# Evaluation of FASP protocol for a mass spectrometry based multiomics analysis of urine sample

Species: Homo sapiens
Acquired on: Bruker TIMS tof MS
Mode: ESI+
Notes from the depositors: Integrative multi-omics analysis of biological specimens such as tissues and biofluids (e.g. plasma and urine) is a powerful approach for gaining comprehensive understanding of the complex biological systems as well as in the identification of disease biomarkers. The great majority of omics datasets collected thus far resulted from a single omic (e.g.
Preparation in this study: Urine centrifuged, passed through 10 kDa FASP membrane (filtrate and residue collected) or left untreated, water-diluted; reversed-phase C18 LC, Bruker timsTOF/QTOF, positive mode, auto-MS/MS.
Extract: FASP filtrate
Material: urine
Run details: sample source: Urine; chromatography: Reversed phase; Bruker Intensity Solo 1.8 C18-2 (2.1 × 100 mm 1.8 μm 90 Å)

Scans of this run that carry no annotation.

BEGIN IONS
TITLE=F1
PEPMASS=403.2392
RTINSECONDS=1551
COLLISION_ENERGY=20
403.238 100
283.773 20
74.901 7
99.949 7
104.975 7
141.097 7
161.050 7
174.122 7
220.773 7
236.180 7
244.287 7
267.122 7
271.253 7
331.077 7
END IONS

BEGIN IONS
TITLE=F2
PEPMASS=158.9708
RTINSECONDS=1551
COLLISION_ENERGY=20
56.941 100
149.026 59
121.017 9
142.171 9
END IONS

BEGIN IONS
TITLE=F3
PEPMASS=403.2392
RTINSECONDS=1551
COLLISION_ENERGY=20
45.034 100
131.971 88
403.244 84
53.020 18
250.143 18
265.194 18
307.021 18
355.067 18
360.149 18
END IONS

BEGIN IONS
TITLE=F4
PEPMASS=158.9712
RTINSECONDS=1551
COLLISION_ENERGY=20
56.943 100
49.979 16
75.492 16
78.557 16
79.746 16
100.732 16
114.186 16
123.953 16
143.606 16
END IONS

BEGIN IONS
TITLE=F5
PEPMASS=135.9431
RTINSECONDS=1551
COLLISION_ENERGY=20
53.681 100
54.611 100
54.680 100
60.759 100
67.574 100
68.516 100
122.126 100
END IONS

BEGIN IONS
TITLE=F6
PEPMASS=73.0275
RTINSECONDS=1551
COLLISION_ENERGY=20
55.933 100
56.006 81
42.997 25
44.184 25
46.693 25
51.635 25
65.712 25
END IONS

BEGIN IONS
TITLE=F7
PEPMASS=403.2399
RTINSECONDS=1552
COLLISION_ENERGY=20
403.239 100
110.903 56
83.897 15
102.892 15
193.988 15
197.153 15
200.985 15
217.873 15
226.111 15
233.737 15
264.917 15
268.882 15
275.765 15
345.203 15
END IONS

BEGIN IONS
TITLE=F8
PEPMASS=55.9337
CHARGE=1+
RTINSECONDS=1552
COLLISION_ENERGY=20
55.933 100
45.525 12
49.306 12
50.030 12
END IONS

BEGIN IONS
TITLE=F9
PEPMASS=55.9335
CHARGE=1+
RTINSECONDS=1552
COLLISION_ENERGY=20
55.934 100
END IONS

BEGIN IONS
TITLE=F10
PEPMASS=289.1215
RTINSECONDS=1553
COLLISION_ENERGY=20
60.027 100
268.779 28
42.964 25
71.032 25
131.975 25
155.012 25
238.227 25
245.019 25
246.920 25
248.897 25
END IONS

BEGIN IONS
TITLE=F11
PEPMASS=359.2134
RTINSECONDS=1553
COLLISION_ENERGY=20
359.216 100
95.055 98
73.946 20
108.103 20
165.812 20
212.022 20
223.133 20
289.119 20
308.063 20
END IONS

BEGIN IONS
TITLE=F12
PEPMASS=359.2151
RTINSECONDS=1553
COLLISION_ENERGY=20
265.250 100
196.952 96
57.070 94
238.983 80
52.936 17
120.837 17
192.939 17
198.174 17
236.791 17
254.322 17
345.413 17
END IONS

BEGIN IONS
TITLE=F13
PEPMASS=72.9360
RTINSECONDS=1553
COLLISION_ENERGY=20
50.917 100
54.711 100
60.705 100
66.223 100
END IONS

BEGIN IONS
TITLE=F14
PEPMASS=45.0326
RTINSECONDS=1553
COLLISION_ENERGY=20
43.017 100
40.775 13
END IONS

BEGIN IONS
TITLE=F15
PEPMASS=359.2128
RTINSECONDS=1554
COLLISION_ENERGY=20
257.248 100
51.022 76
359.217 61
220.875 51
82.001 15
104.101 15
149.136 15
160.102 15
174.920 15
179.135 15
224.285 15
305.943 15
322.911 15
339.416 15
END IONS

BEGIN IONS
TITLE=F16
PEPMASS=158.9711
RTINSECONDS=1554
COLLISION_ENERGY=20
56.944 100
48.892 22
50.901 22
57.493 22
84.910 22
109.733 22
110.234 22
110.508 22
END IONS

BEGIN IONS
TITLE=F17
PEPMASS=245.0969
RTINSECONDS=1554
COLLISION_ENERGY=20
48.715 100
54.345 100
56.890 100
60.901 100
73.935 100
80.004 100
84.136 100
109.568 100
112.430 100
124.461 100
134.952 100
138.966 100
140.426 100
156.932 100
END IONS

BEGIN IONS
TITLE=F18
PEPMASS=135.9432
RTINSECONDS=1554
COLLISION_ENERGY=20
89.939 100
121.403 28
77.268 25
77.482 25
106.543 25
113.641 25
126.145 25
128.146 25
END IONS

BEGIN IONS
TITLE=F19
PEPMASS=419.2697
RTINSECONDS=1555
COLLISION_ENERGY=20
300.831 100
105.955 35
246.263 35
262.773 35
285.263 35
310.014 35
316.037 35
318.187 35
330.985 35
353.215 35
372.828 35
391.813 35
END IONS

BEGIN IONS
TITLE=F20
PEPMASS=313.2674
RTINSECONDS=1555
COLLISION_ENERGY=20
313.267 100
288.984 52
177.913 49
266.950 41
55.932 37
235.938 37
209.936 34
213.776 14
61.992 13
88.910 13
131.063 13
143.923 13
146.876 13
150.001 13
END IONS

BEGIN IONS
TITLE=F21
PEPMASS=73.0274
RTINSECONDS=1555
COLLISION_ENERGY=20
62.788 100
END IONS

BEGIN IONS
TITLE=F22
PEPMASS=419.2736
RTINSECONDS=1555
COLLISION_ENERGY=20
57.082 100
359.213 80
61.038 78
179.180 43
111.887 18
309.721 18
321.802 18
384.308 18
END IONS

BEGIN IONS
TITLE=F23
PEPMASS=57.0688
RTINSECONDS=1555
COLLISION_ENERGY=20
51.637 100
41.972 90
END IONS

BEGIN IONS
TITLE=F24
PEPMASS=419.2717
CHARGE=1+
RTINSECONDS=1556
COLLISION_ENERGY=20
419.273 100
284.934 37
155.065 13
47.992 9
56.963 9
80.961 9
115.903 9
163.806 9
231.022 9
236.030 9
248.892 9
249.115 9
414.322 9
END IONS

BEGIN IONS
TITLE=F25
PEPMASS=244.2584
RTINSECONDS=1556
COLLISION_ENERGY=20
244.261 100
71.083 48
121.128 27
134.019 27
139.092 27
147.929 27
202.915 27
END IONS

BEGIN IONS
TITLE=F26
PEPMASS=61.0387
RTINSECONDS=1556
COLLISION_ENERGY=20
48.611 100
END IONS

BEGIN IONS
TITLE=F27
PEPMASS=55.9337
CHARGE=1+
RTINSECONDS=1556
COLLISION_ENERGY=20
55.933 100
42.070 33
END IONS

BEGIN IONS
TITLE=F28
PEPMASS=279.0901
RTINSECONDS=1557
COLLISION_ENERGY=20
51.021 100
130.976 93
57.940 79
177.126 72
95.085 64
114.959 64
116.974 55
55.938 51
135.942 48
153.951 46
176.986 45
100.968 39
160.989 31
79.054 30
END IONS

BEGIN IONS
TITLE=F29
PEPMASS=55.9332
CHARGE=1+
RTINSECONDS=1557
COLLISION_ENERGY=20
55.934 100
END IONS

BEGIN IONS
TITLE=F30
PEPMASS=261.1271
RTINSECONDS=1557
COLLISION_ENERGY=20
221.067 100
226.939 88
45.032 83
202.901 69
50.035 19
129.896 19
178.799 19
220.101 19
230.213 19
236.823 19
239.851 19
247.308 19
END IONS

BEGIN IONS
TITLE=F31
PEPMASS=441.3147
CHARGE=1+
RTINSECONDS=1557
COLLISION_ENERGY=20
45.033 100
148.082 33
315.174 29
164.112 24
277.883 20
291.919 18
342.964 12
71.096 11
291.226 11
316.175 6
60.050 5
90.116 5
123.071 5
190.810 5
END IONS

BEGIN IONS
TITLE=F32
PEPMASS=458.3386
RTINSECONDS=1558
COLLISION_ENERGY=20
43.052 100
173.888 97
287.881 81
417.232 79
315.175 74
208.933 67
322.902 64
71.088 60
317.179 33
227.124 29
391.869 17
125.925 16
132.857 16
212.900 16
END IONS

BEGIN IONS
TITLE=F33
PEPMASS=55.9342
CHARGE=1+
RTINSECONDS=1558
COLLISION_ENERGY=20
55.934 100
51.865 31
53.681 31
END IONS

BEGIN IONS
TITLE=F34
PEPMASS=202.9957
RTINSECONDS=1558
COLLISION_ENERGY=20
62.059 100
64.011 22
91.881 22
93.059 22
162.993 22
178.816 22
END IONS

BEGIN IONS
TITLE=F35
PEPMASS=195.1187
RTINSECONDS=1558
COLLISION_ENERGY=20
45.033 100
40.144 7
46.593 7
46.830 7
49.129 7
65.187 7
65.374 7
93.214 7
99.233 7
114.999 7
170.229 7
182.653 7
186.273 7
191.531 7
END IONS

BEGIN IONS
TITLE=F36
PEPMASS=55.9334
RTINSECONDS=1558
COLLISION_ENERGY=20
48.692 100
52.581 100
END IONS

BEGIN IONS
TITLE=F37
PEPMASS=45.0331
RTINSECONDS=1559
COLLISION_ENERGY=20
42.209 100
END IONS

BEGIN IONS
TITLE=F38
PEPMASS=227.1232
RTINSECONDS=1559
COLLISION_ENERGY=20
45.033 100
44.012 81
55.950 19
88.044 19
105.922 19
156.991 19
201.159 19
214.195 19
220.157 19
END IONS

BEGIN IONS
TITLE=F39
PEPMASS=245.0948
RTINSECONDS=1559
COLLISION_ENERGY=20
71.083 100
245.093 86
80.892 18
158.072 18
217.849 18
END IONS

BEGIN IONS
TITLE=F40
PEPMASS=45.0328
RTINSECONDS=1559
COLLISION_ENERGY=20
41.862 100
END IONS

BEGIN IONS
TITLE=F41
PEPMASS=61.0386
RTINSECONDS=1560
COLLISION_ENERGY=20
45.978 100
END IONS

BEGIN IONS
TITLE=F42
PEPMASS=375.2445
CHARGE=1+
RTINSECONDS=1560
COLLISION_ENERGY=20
375.244 100
41.039 12
170.865 9
208.824 9
169.966 2
219.057 2
272.917 2
280.041 2
309.151 2
END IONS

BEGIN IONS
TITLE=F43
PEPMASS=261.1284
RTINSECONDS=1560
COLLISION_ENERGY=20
131.066 100
145.132 100
180.012 100
185.147 100
220.796 100
END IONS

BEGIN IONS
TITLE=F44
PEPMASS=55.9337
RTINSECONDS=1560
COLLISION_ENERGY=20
55.933 100
48.962 6
54.034 6
END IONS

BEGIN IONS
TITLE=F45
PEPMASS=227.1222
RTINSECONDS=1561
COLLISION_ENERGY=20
225.336 100
53.038 57
166.956 43
59.225 10
90.498 10
100.544 10
105.593 10
108.941 10
116.704 10
138.303 10
206.472 10
END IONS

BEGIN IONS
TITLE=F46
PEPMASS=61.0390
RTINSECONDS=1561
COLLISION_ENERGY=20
40.930 100
46.564 100
END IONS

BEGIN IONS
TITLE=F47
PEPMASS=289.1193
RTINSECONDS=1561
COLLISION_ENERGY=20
211.972 100
265.813 17
274.160 17
END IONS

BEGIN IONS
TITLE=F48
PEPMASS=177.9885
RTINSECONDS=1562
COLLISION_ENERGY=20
112.989 100
56.964 71
42.904 64
51.039 64
106.125 64
110.099 64
159.208 64
167.045 64
169.938 64
END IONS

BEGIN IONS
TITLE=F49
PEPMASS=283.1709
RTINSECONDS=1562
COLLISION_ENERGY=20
45.033 100
57.068 57
133.087 35
55.059 30
55.052 24
89.060 24
69.068 20
73.028 19
162.992 16
55.017 16
44.012 13
46.031 4
50.407 4
56.280 4
END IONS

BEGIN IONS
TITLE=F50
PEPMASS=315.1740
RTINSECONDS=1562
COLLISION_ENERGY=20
134.902 100
61.038 75
215.001 68
267.991 68
55.980 22
59.916 22
181.898 22
268.197 22
END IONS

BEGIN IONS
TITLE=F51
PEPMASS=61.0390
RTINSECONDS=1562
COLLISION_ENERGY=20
53.902 100
END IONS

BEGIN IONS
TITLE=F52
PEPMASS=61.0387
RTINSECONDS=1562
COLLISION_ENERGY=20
45.396 100
58.809 100
END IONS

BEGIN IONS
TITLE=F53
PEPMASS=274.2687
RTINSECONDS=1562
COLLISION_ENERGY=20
57.068 100
174.984 90
147.979 79
212.994 71
112.989 62
167.008 60
274.272 48
98.942 19
222.997 19
253.275 19
261.063 19
END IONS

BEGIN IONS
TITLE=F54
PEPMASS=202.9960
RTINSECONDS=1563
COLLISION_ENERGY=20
108.980 100
121.128 100
156.177 100
169.989 100
END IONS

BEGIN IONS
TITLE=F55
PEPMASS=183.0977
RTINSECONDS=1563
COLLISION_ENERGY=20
43.070 100
79.003 32
117.104 32
178.866 32
END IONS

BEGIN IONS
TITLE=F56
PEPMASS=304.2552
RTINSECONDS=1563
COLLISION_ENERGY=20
117.007 100
89.940 70
166.953 38
85.087 19
151.998 19
156.141 19
181.934 19
196.179 19
212.024 19
277.836 19
END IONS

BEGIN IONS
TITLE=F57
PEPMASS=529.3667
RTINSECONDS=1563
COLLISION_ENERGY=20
132.986 100
221.133 59
301.072 27
110.122 24
169.835 24
211.931 24
226.016 24
275.012 24
307.889 24
331.231 24
397.856 24
421.480 24
434.008 24
473.314 24
END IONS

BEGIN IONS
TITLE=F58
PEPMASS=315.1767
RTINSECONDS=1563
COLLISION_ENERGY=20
61.038 100
194.976 74
42.034 66
213.050 42
58.057 14
81.107 14
137.053 14
256.004 14
END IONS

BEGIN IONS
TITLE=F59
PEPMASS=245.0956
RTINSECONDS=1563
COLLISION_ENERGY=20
57.069 100
245.095 97
53.967 23
142.081 23
171.013 23
214.934 23
END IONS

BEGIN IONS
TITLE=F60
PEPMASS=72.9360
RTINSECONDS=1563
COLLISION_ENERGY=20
55.934 100
53.881 22
61.846 22
END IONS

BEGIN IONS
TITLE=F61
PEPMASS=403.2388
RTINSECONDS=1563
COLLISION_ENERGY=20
403.238 100
307.088 46
119.951 30
284.942 27
40.961 25
223.031 15
65.906 8
101.123 8
114.092 8
264.255 8
350.250 8
351.987 8
END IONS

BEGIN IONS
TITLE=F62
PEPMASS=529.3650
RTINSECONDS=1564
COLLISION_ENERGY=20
52.044 100
45.039 91
46.064 51
354.744 37
448.834 34
315.177 28
291.232 16
365.100 12
41.915 10
54.939 10
65.059 10
72.912 10
83.920 10
160.875 10
END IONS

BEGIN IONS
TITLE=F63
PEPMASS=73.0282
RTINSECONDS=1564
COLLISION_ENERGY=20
55.933 100
41.148 9
42.212 9
43.925 9
50.208 9
51.132 9
63.457 9
END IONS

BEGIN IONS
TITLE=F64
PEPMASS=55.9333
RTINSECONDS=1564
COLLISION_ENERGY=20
55.934 100
43.969 10
49.937 10
END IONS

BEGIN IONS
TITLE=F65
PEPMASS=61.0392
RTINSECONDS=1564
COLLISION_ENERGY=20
45.980 100
40.426 19
44.380 19
59.029 19
END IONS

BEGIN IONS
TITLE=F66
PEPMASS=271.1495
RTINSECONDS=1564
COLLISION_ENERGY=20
45.032 100
121.062 94
132.901 61
165.897 52
255.251 50
197.140 15
264.879 15
END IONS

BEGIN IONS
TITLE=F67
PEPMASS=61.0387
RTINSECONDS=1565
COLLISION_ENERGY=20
43.983 100
46.761 26
END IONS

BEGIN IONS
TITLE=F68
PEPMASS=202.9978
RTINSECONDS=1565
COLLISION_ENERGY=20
62.259 100
75.935 100
114.418 100
117.009 100
128.621 100
132.264 100
178.732 100
END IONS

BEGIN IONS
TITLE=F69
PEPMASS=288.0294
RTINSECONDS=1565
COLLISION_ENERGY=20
71.052 100
150.913 82
168.956 80
214.862 77
137.018 57
61.043 43
56.940 39
61.007 21
45.058 15
59.070 15
END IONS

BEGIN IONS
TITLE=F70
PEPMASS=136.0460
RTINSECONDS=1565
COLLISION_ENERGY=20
43.017 100
98.945 16
99.907 16
101.057 16
131.989 16
END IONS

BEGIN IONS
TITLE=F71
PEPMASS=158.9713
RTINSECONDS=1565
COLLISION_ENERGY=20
55.933 100
72.936 65
56.942 31
72.098 5
86.927 5
116.946 5
137.949 5
END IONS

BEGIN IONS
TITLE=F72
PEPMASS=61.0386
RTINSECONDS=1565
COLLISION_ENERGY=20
46.486 100
53.554 100
56.275 100
END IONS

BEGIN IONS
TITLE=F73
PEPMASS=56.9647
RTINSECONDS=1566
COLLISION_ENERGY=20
55.933 100
END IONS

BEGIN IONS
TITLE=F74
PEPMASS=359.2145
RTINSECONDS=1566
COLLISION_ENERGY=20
74.954 100
164.921 98
359.219 87
181.923 17
261.831 17
288.761 17
337.057 17
END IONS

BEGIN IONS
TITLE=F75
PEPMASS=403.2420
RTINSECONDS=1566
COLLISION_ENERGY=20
344.984 100
403.243 35
62.013 26
69.055 26
73.895 26
76.872 26
101.095 26
224.888 26
231.290 26
348.387 26
END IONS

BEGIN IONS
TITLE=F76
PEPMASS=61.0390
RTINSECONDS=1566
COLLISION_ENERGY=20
45.982 100
50.908 100
51.637 100
55.237 100
58.690 100
END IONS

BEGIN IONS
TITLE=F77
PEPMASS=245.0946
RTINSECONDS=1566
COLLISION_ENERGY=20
57.070 100
61.038 94
154.907 60
135.917 44
44.956 18
63.056 18
104.967 18
193.861 18
217.103 18
END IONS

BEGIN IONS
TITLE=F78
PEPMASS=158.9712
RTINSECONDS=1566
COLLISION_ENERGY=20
55.931 100
49.981 12
54.755 12
59.729 12
65.132 12
74.512 12
80.519 12
82.883 12
97.169 12
101.411 12
119.387 12
136.648 12
END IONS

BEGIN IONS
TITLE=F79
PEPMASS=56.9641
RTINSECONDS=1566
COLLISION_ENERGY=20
43.651 100
46.908 100
END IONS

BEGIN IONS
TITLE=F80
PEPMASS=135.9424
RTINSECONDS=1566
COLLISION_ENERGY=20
76.927 100
81.371 17
81.697 17
87.499 17
90.249 17
125.680 17
END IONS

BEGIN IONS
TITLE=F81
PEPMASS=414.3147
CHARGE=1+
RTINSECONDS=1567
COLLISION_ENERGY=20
57.070 100
83.018 98
319.811 82
272.149 70
291.229 66
404.274 60
44.967 18
51.897 18
170.939 18
205.129 18
233.821 18
351.398 18
376.241 18
END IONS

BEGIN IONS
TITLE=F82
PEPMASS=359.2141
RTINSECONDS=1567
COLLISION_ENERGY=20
272.056 100
312.901 81
359.210 70
280.000 69
206.907 56
342.301 56
339.777 22
312.920 20
82.883 17
243.001 17
294.878 17
305.223 17
308.323 17
END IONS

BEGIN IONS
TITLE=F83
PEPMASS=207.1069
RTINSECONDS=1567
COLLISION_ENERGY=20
190.122 100
49.237 16
70.700 16
79.451 16
90.144 16
132.031 16
151.456 16
191.462 16
END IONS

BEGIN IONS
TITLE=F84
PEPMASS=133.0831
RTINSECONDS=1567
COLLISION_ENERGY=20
68.620 100
90.802 100
106.475 100
121.557 100
END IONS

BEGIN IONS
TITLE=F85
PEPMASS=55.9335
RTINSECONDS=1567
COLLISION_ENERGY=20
55.934 100
46.893 8
END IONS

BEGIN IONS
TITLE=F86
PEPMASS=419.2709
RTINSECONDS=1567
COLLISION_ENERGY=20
297.955 100
305.898 83
150.025 63
341.297 59
419.271 57
261.241 39
42.995 20
43.048 20
43.959 20
79.993 20
150.947 20
257.964 20
294.737 20
330.079 20
END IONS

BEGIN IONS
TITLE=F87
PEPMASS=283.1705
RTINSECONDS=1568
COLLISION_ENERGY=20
57.069 100
73.062 69
55.054 57
45.032 52
82.098 51
45.042 49
239.016 27
134.094 24
181.031 24
113.060 23
43.053 21
275.645 10
40.048 9
44.092 9
END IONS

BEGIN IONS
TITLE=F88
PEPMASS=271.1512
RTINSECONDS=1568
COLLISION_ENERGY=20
46.028 100
58.064 94
86.104 83
254.242 79
55.935 74
217.006 60
160.908 53
65.075 17
170.065 17
196.078 17
211.146 17
261.277 17
END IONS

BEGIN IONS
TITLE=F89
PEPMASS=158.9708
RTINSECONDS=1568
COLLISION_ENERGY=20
56.941 100
116.997 68
132.992 58
55.935 38
63.903 11
END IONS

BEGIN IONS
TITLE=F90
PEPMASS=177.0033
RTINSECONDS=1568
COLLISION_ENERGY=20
56.964 100
48.245 13
48.436 13
54.510 13
87.518 13
131.617 13
148.771 13
162.279 13
174.139 13
END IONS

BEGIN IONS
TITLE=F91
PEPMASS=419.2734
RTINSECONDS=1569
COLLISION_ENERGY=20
419.272 100
320.895 19
260.855 6
53.072 6
124.851 6
188.110 6
217.942 6
243.977 6
332.009 6
395.286 6
END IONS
